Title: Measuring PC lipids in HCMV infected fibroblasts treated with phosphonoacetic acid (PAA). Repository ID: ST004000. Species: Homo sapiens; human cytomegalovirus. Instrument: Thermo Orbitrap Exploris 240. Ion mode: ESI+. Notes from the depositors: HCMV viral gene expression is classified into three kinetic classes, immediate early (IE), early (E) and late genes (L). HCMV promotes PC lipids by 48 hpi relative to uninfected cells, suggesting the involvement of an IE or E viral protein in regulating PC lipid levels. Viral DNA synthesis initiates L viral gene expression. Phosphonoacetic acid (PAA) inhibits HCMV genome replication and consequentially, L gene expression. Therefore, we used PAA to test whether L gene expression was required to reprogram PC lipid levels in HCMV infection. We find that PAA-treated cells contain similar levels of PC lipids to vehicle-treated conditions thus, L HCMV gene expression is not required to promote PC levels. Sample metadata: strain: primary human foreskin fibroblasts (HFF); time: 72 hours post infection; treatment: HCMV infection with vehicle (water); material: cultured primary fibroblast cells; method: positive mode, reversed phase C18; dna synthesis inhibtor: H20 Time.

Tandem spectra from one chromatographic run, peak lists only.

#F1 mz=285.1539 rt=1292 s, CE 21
285.1541   100%
243.1071   71%
159.0132   64%
116.9665   41%
201.0599   39%
241.0913   23%
199.0451   11%
116.9712   7%
243.0817   7%
263.1719   7%
135.1726   7%
152.8486   7%
80.9476   7%
67.0115   6%
68.0833   6%
141.1200   6%
70.0127   6%
70.9253   6%
262.3267   6%

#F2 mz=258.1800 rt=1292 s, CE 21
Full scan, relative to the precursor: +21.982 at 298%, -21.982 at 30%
258.1789   100%
196.0042   10%
186.0651   3%
90.9990   3%

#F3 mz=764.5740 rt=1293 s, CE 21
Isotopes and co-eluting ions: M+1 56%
102.1277   100%
764.5742   35%

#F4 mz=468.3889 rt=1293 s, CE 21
408.7868   100%
318.7919   67%
426.7970   39%
363.7890   15%
336.8023   12%
409.7886   10%
468.3885   8%
381.8003   5%
319.7975   5%
283.1743   5%
427.7988   4%
274.8012   4%
56.0718   3%
89.0594   3%
224.9539   3%

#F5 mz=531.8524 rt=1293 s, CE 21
142.1226   100%
202.0656   47%
520.2114   33%
156.0143   28%
87.0147   28%
101.9542   27%
74.8927   26%

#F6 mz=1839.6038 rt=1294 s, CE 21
289.4064   100%
1073.0096   98%
649.2357   96%
504.5039   94%
761.0352   92%
191.8949   84%
229.1215   82%

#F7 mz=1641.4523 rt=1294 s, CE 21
1438.7119   100%
220.7251   93%
181.2285   93%
1061.8666   91%
518.2438   88%
607.7613   86%
241.0752   83%
217.7320   82%
155.8461   74%

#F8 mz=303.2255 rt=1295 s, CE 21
102.1277   100%
88.1121   19%
54.9742   7%
86.0340   6%

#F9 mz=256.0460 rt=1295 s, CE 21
256.0461   100%
194.0092   58%
174.1060   10%
125.1074   9%

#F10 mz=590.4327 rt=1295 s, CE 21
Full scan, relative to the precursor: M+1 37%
102.1278   100%
590.4310   36%
330.8441   28%
315.2844   13%

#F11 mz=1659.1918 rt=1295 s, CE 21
623.9403   100%
913.1381   89%
408.4960   85%
385.7964   84%
584.5416   83%
203.1496   83%
1341.2196   82%
490.2179   80%
1439.9941   79%
633.1642   78%
606.7110   75%
508.2606   66%

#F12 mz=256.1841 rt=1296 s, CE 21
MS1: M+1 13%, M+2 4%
256.1839   100%
194.0091   4%
125.1072   1%
157.0794   1%
88.0757   1%
